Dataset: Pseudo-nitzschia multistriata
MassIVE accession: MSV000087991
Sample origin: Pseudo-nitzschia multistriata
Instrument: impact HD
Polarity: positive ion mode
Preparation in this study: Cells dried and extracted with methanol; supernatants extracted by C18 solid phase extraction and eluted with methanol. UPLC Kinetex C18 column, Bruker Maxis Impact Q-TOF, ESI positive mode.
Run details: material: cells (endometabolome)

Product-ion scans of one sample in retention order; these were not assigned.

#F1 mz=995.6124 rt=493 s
566.2628 (6); 569.2760 (10); 581.2974 (6); 597.2692 (8); 622.0156 (7); 643.2841 (7); 657.2856 (23); 716.3062 (21); 717.3167 (20); 718.3210 (8); 845.5607 (6); 891.6169 (14); 892.6137 (7); 903.5784 (14); 904.5635 (7); 935.5967 (33); 936.5974 (20); 937.5991 (7); 963.5975 (21); 964.5886 (6); 993.6048 (7); 995.6224 (100)

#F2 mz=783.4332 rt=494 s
118.0863 (4); 122.0642 (40); 123.0613 (7); 124.0558 (41); 184.0503 (56); 270.9731 (3); 285.2165 (3); 288.9775 (3); 311.2502 (4); 351.2366 (8); 439.1978 (4); 445.2840 (3); 495.2630 (30); 496.2634 (4); 551.2512 (5); 551.3232 (26); 552.3284 (10); 555.2206 (38); 556.2187 (10); 561.4457 (62); 562.4486 (15); 563.4638 (4); 577.2611 (4); 607.3918 (37); 608.4009 (10); 663.4474 (15); 664.4610 (8); 783.4340 (100)

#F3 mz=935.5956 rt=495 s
535.2314 (27); 536.2401 (8); 537.2514 (5); 551.2632 (32); 552.2649 (12); 553.2742 (8); 566.2501 (9); 567.2547 (15); 568.2669 (18); 569.2698 (9); 581.2405 (17); 582.2376 (6); 595.2546 (30); 596.2599 (11); 639.2834 (35); 640.2913 (16); 641.2682 (5); 653.2681 (12); 654.2681 (58); 655.2775 (83); 656.2820 (47); 657.2935 (38); 658.2968 (11); 659.3062 (6); 829.5704 (9); 830.5646 (7); 933.5792 (31); 935.5988 (100)

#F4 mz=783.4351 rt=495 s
122.0648 (49); 123.0677 (4); 124.0554 (37); 184.0483 (44); 185.0483 (5); 230.9708 (5); 273.1659 (5); 311.2471 (7); 325.2178 (9); 329.0197 (3); 351.2434 (8); 439.2003 (5); 440.1983 (4); 495.2627 (34); 496.2718 (11); 551.2588 (4); 551.3296 (40); 552.3317 (7); 555.2205 (28); 556.2216 (7); 561.4493 (49); 562.4583 (8); 607.3942 (37); 608.3925 (14); 663.4581 (23); 664.4597 (9); 781.4258 (6); 783.4374 (100)

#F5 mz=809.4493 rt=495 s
184.0500 (12); 299.2471 (3); 351.2402 (4); 555.2175 (15); 581.2302 (4); 583.2433 (6); 585.4423 (4); 587.4597 (21); 807.4425 (3); 809.4525 (100)

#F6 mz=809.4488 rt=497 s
151.0942 (4); 184.0487 (18); 194.9802 (5); 221.1359 (5); 270.9635 (4); 555.2170 (14); 556.2249 (5); 581.2344 (13); 582.2345 (4); 583.2426 (8); 585.4438 (12); 587.4650 (24); 588.4665 (11); 807.4332 (4); 809.4519 (100)

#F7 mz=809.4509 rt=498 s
144.0468 (4); 150.0631 (4); 184.0495 (18); 197.0554 (7); 351.2427 (5); 551.3312 (3); 555.2188 (15); 581.2338 (14); 582.2384 (6); 583.2546 (4); 585.4435 (8); 587.4640 (20); 588.4765 (4); 617.4493 (5); 809.4477 (100)

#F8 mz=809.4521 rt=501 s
184.0522 (14); 194.9822 (5); 197.0566 (16); 248.9856 (4); 285.2309 (5); 313.2587 (5); 329.0116 (5); 555.2244 (14); 581.2361 (13); 582.2405 (6); 583.2552 (11); 585.4428 (5); 587.4642 (16); 588.4677 (5); 715.5142 (6); 809.4516 (100)

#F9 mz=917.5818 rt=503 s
523.2305 (20); 547.2316 (19); 548.2327 (10); 565.2393 (17); 566.2439 (10); 567.2498 (22); 582.2413 (36); 583.2545 (98); 584.2592 (32); 598.2772 (71); 599.2867 (100); 600.2915 (21); 606.2456 (12); 607.2535 (44); 608.2534 (18); 609.2385 (12); 610.2434 (52); 611.2468 (61); 612.2551 (12); 641.2599 (18); 642.2684 (21); 643.2744 (26); 861.5556 (44); 862.5609 (22); 877.5869 (41); 878.5920 (15); 889.5498 (33); 890.5532 (18)

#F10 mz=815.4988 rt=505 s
67.0117 (6); 109.0689 (7); 230.9750 (7); 285.2317 (6); 298.9400 (6); 311.2513 (6); 351.2413 (12); 352.2480 (6); 353.2586 (13); 354.2541 (5); 577.2666 (14); 578.2726 (9); 579.2764 (9); 583.1795 (6); 584.2613 (5); 585.4654 (6); 586.4495 (6); 587.4626 (52); 588.4697 (19); 589.4774 (100); 590.4808 (36); 591.4592 (5); 591.4935 (9); 609.2075 (5); 812.4753 (17); 813.4717 (24); 815.4938 (11)

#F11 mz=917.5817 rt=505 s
523.2303 (18); 539.2647 (10); 547.2325 (12); 566.2455 (11); 567.2546 (16); 568.2593 (8); 581.2345 (14); 582.2468 (34); 583.2521 (100); 584.2580 (23); 598.2810 (54); 599.2847 (90); 600.2857 (18); 607.2522 (26); 609.2391 (18); 610.2405 (46); 611.2489 (68); 612.2552 (12); 641.2654 (18); 642.2696 (19); 643.2774 (21); 861.5549 (27); 862.5651 (12); 877.5850 (20); 878.5961 (11); 887.5403 (11); 889.5591 (34); 890.5508 (11)

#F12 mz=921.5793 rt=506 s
523.2254 (14); 524.2373 (7); 539.2570 (11); 566.2521 (12); 567.2596 (21); 582.2433 (33); 583.2543 (91); 584.2568 (31); 585.2634 (11); 598.2766 (55); 599.2869 (100); 600.2869 (29); 609.2440 (8); 610.2421 (39); 611.2496 (52); 612.2559 (27); 641.2614 (14); 642.2647 (19); 643.2739 (20); 644.2787 (10); 861.5606 (23); 862.5621 (14); 877.5906 (30); 878.6000 (12); 879.5894 (7); 889.5548 (27); 890.5562 (13); 921.5791 (22)

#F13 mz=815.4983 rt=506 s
230.9715 (5); 311.2451 (5); 351.2411 (25); 555.2196 (11); 559.2296 (6); 577.2617 (8); 578.2649 (7); 579.2733 (6); 584.2590 (5); 585.2394 (7); 586.4400 (5); 587.4655 (47); 588.4655 (18); 589.4818 (100); 590.4813 (43); 811.4686 (9); 812.4773 (19); 813.4745 (20); 815.5008 (18)

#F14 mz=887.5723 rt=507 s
197.0974 (5); 522.2479 (4); 547.2375 (10); 548.2454 (11); 549.2562 (15); 559.2412 (6); 578.2319 (4); 591.2651 (29); 592.2631 (19); 593.2715 (8); 594.2621 (5); 607.2586 (31); 608.2596 (26); 609.2697 (100); 610.2707 (52); 611.2787 (12); 612.2884 (4); 885.5599 (54); 887.5726 (56)

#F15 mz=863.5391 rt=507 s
285.2299 (3); 450.2023 (3); 451.2060 (4); 453.2145 (3); 481.2235 (21); 482.2227 (8); 495.1927 (3); 496.2033 (15); 497.2121 (16); 498.2213 (28); 499.2167 (7); 500.2440 (3); 507.1945 (3); 511.1913 (5); 524.2010 (9); 525.2102 (22); 526.2136 (8); 567.2072 (2); 583.2159 (3); 584.2225 (24); 585.2333 (100); 586.2335 (38); 586.3100 (2); 587.2408 (6); 611.2172 (6); 776.5238 (2); 861.4503 (2); 863.5354 (10)

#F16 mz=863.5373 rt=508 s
450.1974 (3); 451.2024 (3); 453.2242 (6); 454.2271 (2); 481.2179 (21); 482.2237 (11); 496.2057 (21); 497.2123 (13); 498.2220 (39); 499.2267 (12); 511.1959 (6); 512.1999 (2); 524.2009 (7); 525.2101 (34); 526.2119 (10); 527.2109 (2); 568.2036 (3); 583.2440 (2); 584.2286 (19); 585.2315 (100); 586.2375 (44); 587.2380 (11); 588.2448 (4); 776.5156 (3); 777.5356 (2); 863.5441 (14)

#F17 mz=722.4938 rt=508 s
383.1286 (4); 439.1996 (14); 440.2018 (5); 495.2627 (100); 496.2677 (21); 497.2684 (3); 551.3263 (85); 552.3300 (28); 553.3298 (4); 607.3907 (55); 608.3928 (30); 609.3987 (8); 663.4561 (29); 664.4573 (15); 665.4693 (2); 685.4406 (4)

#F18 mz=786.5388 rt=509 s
122.0659 (24); 124.0559 (81); 125.0589 (6); 285.2283 (9); 325.2199 (14); 353.2527 (5); 439.1982 (7); 495.2616 (53); 496.2592 (21); 551.2547 (9); 551.3275 (64); 552.3250 (22); 553.3350 (6); 555.2184 (24); 556.2189 (5); 559.4365 (5); 561.4451 (100); 562.4467 (31); 563.4625 (81); 564.4664 (20); 577.2665 (5); 607.3887 (54); 608.3932 (23); 663.4553 (29); 664.4642 (17); 665.4683 (4); 783.4318 (58); 784.4421 (26)

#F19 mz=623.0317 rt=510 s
125.9597 (4); 245.9205 (4); 287.9350 (5); 289.9272 (7); 290.9133 (7); 291.9252 (4); 292.9109 (4); 311.9336 (6); 329.9471 (4); 331.9413 (15); 333.9372 (4); 351.9488 (8); 353.9459 (5); 373.9561 (4); 393.9614 (28); 395.9582 (5); 413.9691 (14); 415.9645 (13); 455.9828 (20); 457.9772 (5); 475.9903 (24); 477.9844 (36); 478.9857 (4); 540.0033 (96); 541.0110 (12); 558.0151 (32); 559.0242 (4); 623.0320 (100)

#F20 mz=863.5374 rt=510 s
451.2083 (4); 452.2139 (2); 453.2213 (6); 481.2184 (20); 482.2205 (9); 496.2066 (22); 497.2131 (13); 498.2214 (31); 499.2242 (11); 500.2290 (4); 511.1936 (4); 524.2050 (8); 525.2097 (30); 526.2102 (6); 527.2165 (3); 584.2247 (22); 585.2328 (100); 586.2363 (32); 587.2397 (9); 588.2480 (2); 776.5240 (2); 863.5355 (15)

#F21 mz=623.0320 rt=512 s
245.9199 (3); 269.9207 (5); 287.9344 (4); 289.9304 (6); 290.9133 (4); 291.9256 (5); 329.9423 (4); 331.9422 (12); 351.9490 (7); 353.9449 (5); 373.9546 (3); 393.9632 (19); 413.9681 (16); 415.9636 (16); 455.9802 (15); 457.9763 (6); 475.9885 (23); 477.9842 (37); 478.9814 (5); 540.0031 (98); 541.0098 (11); 558.0140 (36); 623.0322 (100)

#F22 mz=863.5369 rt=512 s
451.2045 (6); 452.2090 (2); 453.2217 (3); 481.2178 (25); 482.2230 (6); 496.2092 (20); 497.2111 (12); 498.2221 (33); 499.2269 (13); 500.2328 (3); 511.1994 (4); 512.2001 (3); 524.2026 (10); 525.2108 (38); 526.2180 (9); 527.2168 (4); 567.2293 (2); 568.2042 (3); 584.2235 (20); 585.2341 (100); 586.2403 (27); 587.2378 (10); 639.4913 (3); 863.5357 (11)

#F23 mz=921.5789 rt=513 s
438.2326 (7); 479.2395 (7); 523.2314 (14); 524.2386 (8); 539.2607 (12); 566.2505 (7); 567.2589 (16); 582.2461 (18); 583.2535 (94); 584.2559 (35); 585.2552 (7); 598.2784 (80); 599.2836 (100); 600.2894 (32); 601.2871 (9); 610.2437 (42); 611.2489 (56); 612.2492 (21); 642.2701 (20); 643.2756 (22); 644.2801 (7); 861.5529 (20); 862.5679 (16); 877.5882 (33); 878.5953 (15); 889.5607 (27); 890.5579 (25); 921.5776 (28)

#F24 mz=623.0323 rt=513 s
269.9201 (4); 287.9322 (4); 289.9294 (6); 291.9228 (4); 331.9424 (12); 333.9382 (3); 351.9483 (8); 353.9460 (5); 373.9539 (5); 393.9633 (22); 395.9567 (4); 413.9700 (15); 415.9643 (15); 455.9814 (16); 457.9767 (7); 475.9881 (21); 477.9852 (37); 478.9848 (4); 540.0035 (100); 541.0062 (11); 558.0143 (34); 559.0142 (4); 623.0316 (100)

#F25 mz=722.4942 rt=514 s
383.1280 (4); 439.1951 (13); 440.1937 (4); 495.2598 (100); 496.2664 (31); 497.2673 (5); 551.3263 (97); 552.3314 (34); 553.3319 (5); 607.3903 (72); 608.3942 (27); 609.3983 (7); 610.4040 (3); 663.4555 (41); 664.4564 (21); 665.4594 (5); 685.4399 (3)

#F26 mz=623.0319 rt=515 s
287.9321 (4); 289.9284 (8); 290.9135 (4); 309.9378 (4); 329.9459 (4); 331.9415 (13); 333.9371 (4); 351.9493 (9); 353.9451 (5); 373.9542 (5); 393.9623 (20); 395.9593 (5); 413.9690 (15); 415.9647 (15); 455.9807 (19); 457.9778 (8); 475.9879 (26); 477.9848 (35); 478.9825 (5); 540.0024 (93); 541.0067 (12); 558.0143 (35); 559.0168 (5); 623.0312 (100)

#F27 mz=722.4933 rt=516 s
383.1346 (4); 439.1956 (18); 440.2013 (5); 495.2603 (95); 496.2649 (31); 497.2711 (3); 551.3264 (100); 552.3307 (37); 553.3333 (8); 607.3889 (93); 608.3926 (34); 609.3964 (9); 663.4556 (37); 664.4585 (19); 665.4602 (5); 685.4387 (3)

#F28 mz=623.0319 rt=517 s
269.9211 (4); 287.9341 (4); 289.9291 (6); 290.9126 (4); 331.9422 (10); 333.9380 (3); 351.9485 (9); 353.9449 (5); 373.9551 (5); 393.9623 (19); 395.9589 (3); 413.9698 (14); 415.9653 (11); 455.9808 (17); 457.9789 (5); 475.9883 (22); 477.9846 (32); 478.9837 (5); 540.0027 (90); 541.0052 (11); 558.0142 (31); 559.0166 (4); 623.0319 (100)

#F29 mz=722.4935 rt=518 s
123.0864 (2); 363.1621 (2); 383.1330 (4); 439.1973 (23); 440.1972 (9); 495.2624 (100); 496.2634 (39); 497.2646 (5); 551.3259 (92); 552.3304 (33); 553.3371 (6); 607.3895 (80); 608.3950 (30); 609.4033 (8); 663.4545 (39); 664.4561 (24); 665.4636 (5); 685.4406 (4)

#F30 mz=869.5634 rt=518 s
285.2268 (2); 533.2521 (42); 534.2581 (14); 535.2639 (4); 592.2671 (48); 593.2750 (100); 594.2772 (42); 595.2832 (7); 869.5637 (93)
